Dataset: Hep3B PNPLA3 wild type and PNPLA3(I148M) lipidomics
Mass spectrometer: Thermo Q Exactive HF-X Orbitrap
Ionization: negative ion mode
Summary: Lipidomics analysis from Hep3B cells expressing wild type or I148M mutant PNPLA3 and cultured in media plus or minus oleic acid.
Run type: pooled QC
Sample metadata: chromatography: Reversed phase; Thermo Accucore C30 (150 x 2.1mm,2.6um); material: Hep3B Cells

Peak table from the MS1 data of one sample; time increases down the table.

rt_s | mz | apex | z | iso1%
838 | 1277.8093 | 1.2e5 | 1 | 54
838 | 316.9478 | 8.8e4 | - | -
838 | 446.9057 | 4.0e4 | - | -
839 | 1050.6771 | 1.9e5 | 1 | 66
839 | 232.9864 | 1.0e5 | - | -
839 | 250.9646 | 4.7e4 | - | -
840 | 384.9353 | 1.6e5 | 1 | 10
840 | 378.9184 | 6.5e4 | - | -
840 | 707.5289 | 4.4e4 | - | -
841 | 228.9055 | 2.0e5 | - | -
841 | 271.0160 | 1.6e5 | - | -
841 | 212.9105 | 1.3e5 | - | -
841 | 1341.8249 | 4.5e4 | 1 | 63
841 | 452.9230 | 4.2e4 | - | -
842 | 765.5856 | 1.4e5 | - | -
842 | 304.9140 | 8.7e4 | - | -
842 | 219.8783 | 6.0e4 | - | -
842 | 1303.7872 | 4.5e4 | - | -
843 | 249.9636 | 2.2e5 | - | -
843 | 300.0965 | 1.1e5 | - | -
843 | 222.8779 | 9.7e4 | - | -
843 | 692.5459 | 4.1e4 | - | -
844 | 821.5915 | 2.6e5 | 1 | 27
844 | 862.6086 | 1.9e5 | 1 | 62
844 | 868.6533 | 9.8e4 | 1 | 66
844 | 241.9960 | 9.7e4 | - | -
844 | 858.5794 | 4.0e4 | - | -
845 | 329.0326 | 1.8e5 | - | -
845 | 859.5845 | 1.8e5 | - | -
845 | 988.6944 | 1.7e5 | 1 | 55
845 | 904.6197 | 8.6e4 | 1 | 42
845 | 220.8772 | 6.9e4 | - | -
845 | 1075.8843 | 4.2e4 | - | -
846 | 1159.7194 | 5.6e4 | 1 | 71
846 | 766.5858 | 3.9e4 | - | -
847 | 685.5895 | 2.0e5 | 1 | 35
847 | 726.5462 | 8.5e4 | - | -
847 | 992.5163 | 5.6e4 | - | -
847 | 1126.7473 | 4.1e4 | 1 | 57
847 | 221.8785 | 4.0e4 | - | -
848 | 730.5651 | 1.9e5 | 1 | 37
848 | 753.5774 | 1.7e5 | 1 | 43
848 | 777.6341 | 1.7e5 | - | -
848 | 930.5467 | 1.6e5 | 1 | 50
848 | 816.6133 | 1.2e5 | 1 | 47
848 | 860.5908 | 1.1e5 | 1 | 38
848 | 924.5294 | 6.9e4 | 1 | 53
848 | 236.9300 | 6.6e4 | - | -
848 | 742.6321 | 5.8e4 | - | -
848 | 998.5339 | 5.8e4 | - | -
848 | 234.9293 | 4.5e4 | - | -
848 | 1060.5022 | 4.2e4 | - | -
848 | 1066.5204 | 3.9e4 | 1 | 51
849 | 776.5458 | 2.0e5 | 1 | 50
849 | 662.5736 | 1.9e5 | 1 | 46
849 | 735.5824 | 1.5e5 | 1 | 48
849 | 912.5747 | 5.9e4 | 1 | 89
849 | 839.6147 | 5.9e4 | - | -
849 | 629.4433 | 5.0e4 | - | -
849 | 883.5445 | 3.8e4 | - | -
850 | 762.6013 | 1.6e5 | - | -
850 | 752.5614 | 6.7e4 | - | -
850 | 918.6157 | 5.0e4 | - | -
850 | 1034.4876 | 4.7e4 | - | -
850 | 243.1601 | 3.9e4 | - | -
850 | 313.2385 | 3.8e4 | - | -
850 | 972.5183 | 1.5e5 | 1 | 44
850 | 898.5152 | 1.4e5 | 1 | 51
850 | 778.6373 | 8.3e4 | - | -
850 | 966.5012 | 8.2e4 | 1 | 46
850 | 297.1530 | 6.8e4 | - | -
850 | 719.5861 | 6.3e4 | - | -
850 | 1465.8371 | 5.4e4 | 1 | 68
850 | 294.9513 | 5.4e4 | - | -
850 | 852.5176 | 4.6e4 | 1 | 79
850 | 772.5713 | 4.2e4 | - | -
850 | 714.5438 | 4.2e4 | - | -
851 | 904.5306 | 2.5e5 | 1 | 48
851 | 1096.8569 | 1.1e5 | 1 | 41
851 | 932.6389 | 8.2e4 | 1 | 61
851 | 750.5320 | 6.4e4 | - | -
851 | 882.5419 | 6.0e4 | - | -
851 | 202.9284 | 5.4e4 | - | -
851 | 768.1530 | 3.9e4 | - | -
852 | 1164.7627 | 2.8e5 | 1 | 62
852 | 1024.6606 | 1.8e5 | 1 | 58
852 | 299.9190 | 1.6e5 | - | -
852 | 870.6221 | 1.1e5 | - | -
852 | 865.5800 | 1.0e5 | - | -
852 | 1351.8456 | 8.7e4 | 1 | 77
852 | 1040.5053 | 5.6e4 | - | -
852 | 959.5955 | 4.0e4 | - | -
853 | 769.6247 | 1.2e5 | - | -
853 | 314.1123 | 4.1e4 | - | -
853 | 215.1286 | 3.8e4 | - | -
854 | 840.6133 | 2.5e5 | 1 | 43
854 | 897.6320 | 2.1e5 | 1 | 59
854 | 991.6569 | 8.4e4 | - | -
854 | 626.5285 | 7.9e4 | - | -
854 | 407.1688 | 7.1e4 | - | -
854 | 965.6198 | 5.9e4 | 1 | 68
854 | 657.4748 | 5.7e4 | - | -
854 | 1464.8922 | 5.4e4 | - | -
854 | 653.5479 | 4.9e4 | - | -
854 | 1008.9013 | 4.2e4 | - | -
855 | 537.5252 | 5.4e4 | - | -
856 | 846.5985 | 2.3e5 | 1 | 53
856 | 826.6411 | 2.1e5 | 1 | 48
856 | 845.6117 | 1.6e5 | - | -
856 | 1196.7887 | 1.5e5 | 1 | 68
856 | 590.5515 | 9.7e4 | 1 | 29
856 | 934.6543 | 9.7e4 | 1 | 53
856 | 1368.8441 | 4.9e4 | - | -
857 | 743.6052 | 2.0e5 | - | -
857 | 226.9656 | 1.0e5 | - | -
858 | 871.6164 | 2.9e5 | 1 | 53
858 | 1036.5701 | 1.0e5 | 1 | 78
858 | 939.6050 | 7.3e4 | - | -
858 | 1098.5399 | 6.1e4 | - | -
858 | 867.6334 | 5.3e4 | - | -
858 | 885.6294 | 3.8e4 | - | -
858 | 1030.5530 | 9.4e4 | 1 | 55
858 | 956.5623 | 6.9e4 | - | -
858 | 1367.8400 | 5.3e4 | - | -
859 | 946.5866 | 8.8e4 | - | -
859 | 970.5884 | 6.6e4 | - | -
859 | 984.5560 | 6.0e4 | - | -
859 | 248.9527 | 5.0e4 | - | -
860 | 965.6426 | 2.1e5 | 1 | 61
860 | 823.5908 | 1.9e5 | - | -
860 | 942.5710 | 1.2e5 | - | -
860 | 889.5784 | 9.9e4 | - | -
860 | 1594.1970 | 9.8e4 | - | -
860 | 906.6234 | 8.1e4 | 1 | 67
860 | 989.5824 | 7.0e4 | - | -
860 | 1261.8140 | 6.2e4 | - | -
860 | 890.5677 | 5.1e4 | - | -
861 | 994.5986 | 1.7e5 | 1 | 62
861 | 786.5274 | 1.4e5 | - | -
861 | 1622.2196 | 9.9e4 | - | -
861 | 866.6286 | 7.6e4 | - | -
861 | 824.5815 | 7.1e4 | - | -
862 | 481.3322 | 1.5e5 | - | -
862 | 903.6044 | 7.3e4 | - | -
862 | 1618.2546 | 5.8e4 | - | -
862 | 242.9946 | 4.6e4 | - | -
863 | 900.5331 | 1.4e5 | - | -
863 | 988.5803 | 1.3e5 | - | -
863 | 236.1051 | 6.4e4 | - | -
864 | 799.6083 | 1.8e5 | - | -
864 | 688.5886 | 1.1e5 | - | -
864 | 727.6478 | 1.1e5 | - | -
864 | 825.6505 | 1.1e5 | - | -
864 | 1623.2151 | 6.9e4 | - | -
864 | 968.5250 | 6.8e4 | - | -
865 | 906.5469 | 2.0e5 | 1 | 66
865 | 1584.1927 | 1.5e5 | - | -
865 | 1138.7467 | 1.3e5 | - | -
865 | 496.4817 | 6.3e4 | - | -
866 | 1646.2324 | 1.7e5 | 1 | 93
866 | 884.5560 | 1.2e5 | 1 | 65
866 | 1543.1491 | 1.2e5 | - | -
866 | 208.1570 | 7.8e4 | - | -
866 | 674.4853 | 6.1e4 | - | -
866 | 1558.1775 | 3.3e5 | 1 | 117
866 | 1516.1312 | 2.3e5 | 1 | 90
866 | 849.5980 | 1.5e5 | - | -
866 | 1627.1692 | 1.3e5 | - | -
866 | 910.6422 | 1.1e5 | - | -
866 | 206.9723 | 9.7e4 | - | -
866 | 1644.2727 | 8.5e4 | - | -
866 | 757.6463 | 6.6e4 | - | -
867 | 726.6455 | 3.3e5 | - | -
867 | 858.5457 | 2.6e5 | 1 | 53
867 | 1620.2143 | 2.0e5 | 1 | 102
867 | 963.5684 | 1.3e5 | - | -
867 | 1600.1519 | 1.3e5 | - | -
867 | 833.0389 | 1.1e5 | - | -
867 | 203.0596 | 1.0e5 | - | -
867 | 1595.2000 | 1.0e5 | - | -
867 | 744.6786 | 8.9e4 | 2 | 108
867 | 738.6382 | 7.6e4 | - | -
867 | 807.5593 | 7.0e4 | - | -
868 | 1555.2153 | 1.7e5 | 1 | 87
868 | 828.5169 | 1.7e5 | 1 | 50
868 | 1506.1473 | 1.6e5 | 1 | 113
868 | 710.6503 | 1.3e5 | - | -
868 | 946.5868 | 1.1e5 | 1 | 70
868 | 832.1595 | 1.0e5 | - | -
868 | 1503.1849 | 7.3e4 | - | -
869 | 214.4606 | 2.3e5 | - | -
869 | 832.7011 | 2.1e5 | - | -
869 | 744.9181 | 2.0e5 | 1 | 52
869 | 836.6192 | 1.8e5 | - | -
869 | 750.5090 | 1.6e5 | - | -
869 | 948.5172 | 1.6e5 | 1 | 54
869 | 738.6728 | 1.5e5 | - | -
869 | 796.5689 | 1.5e5 | - | -
869 | 942.5000 | 1.4e5 | - | -
869 | 916.5693 | 1.2e5 | - | -
869 | 208.1519 | 9.5e4 | - | -
869 | 302.8301 | 9.1e4 | - | -
869 | 1007.8979 | 8.5e4 | - | -
870 | 1601.1538 | 1.7e5 | - | -
870 | 1512.0980 | 1.6e5 | 1 | 89
870 | 612.5588 | 1.4e5 | - | -
870 | 832.6818 | 1.3e5 | - | -
870 | 1535.1730 | 1.0e5 | - | -
870 | 829.5982 | 8.7e4 | - | -
870 | 294.1793 | 7.7e4 | - | -
871 | 776.5596 | 3.5e5 | 1 | 50
871 | 801.6294 | 1.2e5 | - | -
871 | 803.5853 | 7.7e4 | - | -
872 | 917.6146 | 3.2e5 | 1 | 44
872 | 902.6015 | 2.6e5 | - | -
872 | 909.6422 | 1.9e5 | - | -
872 | 1335.8521 | 8.5e4 | - | -
872 | 714.5444 | 4.9e4 | - | -
873 | 888.5739 | 2.0e5 | 1 | 71
873 | 1449.8445 | 1.2e5 | 1 | 81
873 | 872.5651 | 6.1e4 | - | -
874 | 962.5660 | 2.3e5 | - | -
874 | 969.5868 | 1.8e5 | 1 | 37
874 | 694.5997 | 1.5e5 | 1 | 65
874 | 1148.7700 | 1.1e5 | - | -
874 | 815.6044 | 1.9e5 | - | -
874 | 1096.8565 | 1.2e5 | - | -
874 | 1030.5529 | 9.8e4 | - | -
874 | 1262.7599 | 9.5e4 | - | -
874 | 743.5438 | 5.7e4 | - | -
874 | 455.4102 | 5.6e4 | - | -
874 | 845.6038 | 5.2e4 | - | -
874 | 964.5704 | 4.3e4 | - | -
875 | 991.6343 | 6.3e4 | - | -
875 | 898.5818 | 4.6e4 | - | -
876 | 968.5825 | 3.3e5 | - | -
876 | 890.5942 | 1.9e5 | 1 | 49
877 | 688.5888 | 1.9e5 | 1 | 43
877 | 811.5823 | 1.1e5 | - | -
877 | 1037.5744 | 7.9e4 | - | -
877 | 995.6011 | 6.8e4 | - | -
877 | 742.6325 | 5.7e4 | - | -
877 | 1031.5559 | 5.5e4 | - | -
877 | 841.6230 | 5.0e4 | - | -
877 | 1062.5849 | 4.8e4 | - | -
877 | 824.5817 | 4.7e4 | - | -
878 | 756.5788 | 1.1e5 | 1 | 55
879 | 214.4576 | 6.7e4 | - | -
879 | 884.5644 | 3.8e4 | - | -
880 | 769.6215 | 1.8e5 | - | -
880 | 764.5593 | 1.3e5 | 1 | 55
880 | 1036.5697 | 1.3e5 | - | -
880 | 1104.5566 | 6.5e4 | 1 | 71
880 | 934.6552 | 5.9e4 | - | -
880 | 1452.8942 | 5.2e4 | 1 | 72
881 | 897.6322 | 2.9e5 | - | -
881 | 892.6054 | 9.4e4 | 1 | 63
881 | 776.6023 | 6.2e4 | - | -
881 | 984.5584 | 4.5e4 | - | -
881 | 780.6377 | 4.4e4 | - | -
882 | 673.4818 | 1.1e5 | - | -
882 | 742.5397 | 7.6e4 | - | -
882 | 1098.5394 | 7.0e4 | 1 | 59
882 | 708.6148 | 6.7e4 | - | -
882 | 853.6610 | 6.1e4 | - | -
882 | 899.6393 | 6.0e4 | - | -
882 | 803.5644 | 5.6e4 | - | -
882 | 1178.7778 | 3.9e4 | - | -
882 | 880.6059 | 3.8e4 | - | -
882 | 862.5589 | 2.8e5 | 1 | 44
882 | 930.5463 | 7.9e4 | 1 | 56
882 | 770.6298 | 5.3e4 | - | -
882 | 595.3255 | 4.0e4 | - | -
882 | 924.5291 | 4.0e4 | - | -
883 | 1164.7624 | 1.4e5 | 1 | 67
883 | 894.6283 | 1.0e5 | 1 | 61
883 | 1309.8345 | 8.2e4 | 1 | 55
883 | 736.5789 | 7.7e4 | - | -
883 | 650.5731 | 6.8e4 | 1 | 53
883 | 718.5631 | 5.2e4 | - | -
883 | 356.1441 | 4.0e4 | - | -
883 | 497.4582 | 3.9e4 | - | -
884 | 898.6353 | 1.7e5 | - | -
884 | 777.6347 | 1.6e5 | 1 | 51
884 | 1423.8286 | 1.3e5 | 1 | 66
884 | 629.4432 | 5.4e4 | - | -
885 | 1397.8516 | 6.9e4 | 1 | 75
885 | 239.0594 | 5.8e4 | - | -
885 | 1508.9206 | 4.0e4 | 1 | 96
885 | 1166.5269 | 3.8e4 | - | -
886 | 1321.3269 | 1.6e5 | 1 | 119
886 | 1389.3149 | 1.2e5 | 1 | 124
886 | 223.0281 | 7.3e4 | - | -
886 | 965.6207 | 7.0e4 | 1 | 72
886 | 1033.6085 | 4.5e4 | - | -
887 | 1032.7212 | 2.9e5 | 1 | 63
887 | 1249.8158 | 1.3e5 | 1 | 63
887 | 1169.7615 | 6.8e4 | - | -
887 | 865.5765 | 5.8e4 | - | -
887 | 1100.7087 | 4.1e4 | - | -
888 | 829.6039 | 8.0e4 | - | -
889 | 882.6237 | 2.2e5 | 1 | 56
889 | 876.6254 | 9.3e4 | 1 | 51
889 | 612.5574 | 8.4e4 | 1 | 42
889 | 680.5456 | 8.0e4 | - | -
890 | 884.6386 | 2.9e5 | 1 | 61
890 | 624.5574 | 1.8e5 | 1 | 43
890 | 692.5451 | 1.5e5 | 1 | 52
890 | 732.5549 | 1.3e5 | 1 | 47
890 | 1305.8401 | 6.1e4 | 1 | 86
891 | 986.7152 | 4.4e4 | 1 | 59
892 | 886.6449 | 6.0e4 | - | -
893 | 803.5895 | 1.2e5 | - | -
894 | 1219.8040 | 9.5e4 | 1 | 66
894 | 224.8800 | 4.8e4 | - | -
894 | 1002.7098 | 4.7e4 | - | -
895 | 1095.8538 | 1.8e5 | - | -
895 | 657.4750 | 7.7e4 | - | -
895 | 750.5867 | 3.9e4 | - | -
896 | 676.5888 | 2.1e5 | 1 | 43
896 | 1132.7712 | 1.8e5 | 1 | 81
896 | 649.5140 | 1.2e5 | - | -
896 | 219.8783 | 8.7e4 | - | -
896 | 407.1687 | 7.7e4 | - | -
896 | 821.6122 | 5.6e4 | - | -
896 | 1308.7358 | 5.1e4 | - | -
897 | 1168.7515 | 1.2e5 | 1 | 62
897 | 1314.7520 | 1.1e5 | 1 | 86
897 | 1382.7384 | 4.9e4 | 1 | 85
897 | 202.9392 | 4.4e4 | - | -
897 | 685.5060 | 4.3e4 | 1 | 48
897 | 1196.7729 | 4.3e4 | - | -
898 | 866.5900 | 1.4e5 | 1 | 53
898 | 222.8779 | 1.3e5 | - | -
898 | 875.6863 | 1.1e5 | 1 | 57
898 | 216.8793 | 8.0e4 | - | -
898 | 220.8771 | 8.0e4 | - | -
898 | 221.8784 | 5.0e4 | - | -
898 | 218.8776 | 4.5e4 | - | -
898 | 230.9314 | 4.3e4 | - | -
900 | 1038.6775 | 4.3e4 | 1 | 81
901 | 300.0965 | 1.0e5 | - | -
901 | 774.5867 | 8.4e4 | - | -
901 | 1006.7047 | 3.8e4 | 1 | 61
902 | 840.6579 | 2.7e5 | 1 | 52
902 | 805.6436 | 2.0e5 | 1 | 51
902 | 820.6098 | 1.1e5 | - | -
902 | 859.5877 | 1.1e5 | 1 | 76
902 | 912.6516 | 1.0e5 | - | -
902 | 906.5464 | 8.3e4 | 1 | 53
902 | 782.5707 | 5.8e4 | 1 | 62
902 | 706.5996 | 5.1e4 | - | -
902 | 974.5341 | 3.8e4 | 1 | 69
903 | 838.5587 | 2.4e5 | 1 | 46
903 | 1482.9038 | 2.2e5 | 1 | 81
903 | 872.6834 | 2.1e5 | 1 | 59
903 | 979.6358 | 5.9e4 | - | -
903 | 839.6183 | 4.4e4 | - | -
903 | 1161.7350 | 7.2e4 | 1 | 73
903 | 866.6311 | 6.4e4 | 1 | 60
903 | 900.5315 | 4.1e4 | - | -
904 | 1381.8568 | 3.0e5 | 1 | 82
904 | 778.5609 | 9.4e4 | - | -
904 | 783.6373 | 8.6e4 | 1 | 55
904 | 1449.8436 | 5.8e4 | 1 | 72
905 | 870.5637 | 7.1e4 | 1 | 51
905 | 751.5157 | 5.9e4 | - | -
906 | 911.6482 | 1.9e5 | - | -
907 | 726.6250 | 1.5e5 | 1 | 51
907 | 650.5730 | 1.3e5 | 1 | 48
907 | 794.6142 | 1.1e5 | 1 | 40
907 | 1347.8126 | 4.6e4 | 1 | 68
908 | 1194.7743 | 1.7e5 | 1 | 79
909 | 613.5052 | 2.5e5 | 1 | 42
909 | 680.6204 | 5.3e4 | - | -
909 | 243.1601 | 4.6e4 | - | -
909 | 745.5648 | 4.5e4 | - | -
909 | 1193.7890 | 3.9e4 | - | -
910 | 1220.7496 | 3.5e5 | 1 | 73
910 | 629.4919 | 8.8e4 | 1 | 51
910 | 739.5540 | 6.5e4 | - | -
910 | 1204.7930 | 6.3e4 | 1 | 78
910 | 1234.0418 | 5.7e4 | 1 | 73
910 | 311.2228 | 5.2e4 | - | -
910 | 214.4632 | 4.9e4 | - | -
910 | 326.1875 | 3.9e4 | - | -
911 | 683.5282 | 2.7e5 | 1 | 40
911 | 1106.7564 | 1.3e5 | 1 | 65
911 | 397.3687 | 1.2e5 | - | -
911 | 1288.7369 | 9.5e4 | 1 | 93
911 | 248.8857 | 8.6e4 | - | -
911 | 1142.7342 | 8.6e4 | 1 | 56
911 | 271.2280 | 6.1e4 | - | -
911 | 247.8198 | 5.4e4 | - | -
911 | 250.1086 | 5.3e4 | - | -
911 | 257.1759 | 4.3e4 | - | -
911 | 650.8689 | 4.1e4 | - | -
911 | 1356.7242 | 3.9e4 | - | -
911 | 265.1479 | 3.8e4 | - | -
912 | 509.4938 | 2.9e5 | 1 | 42
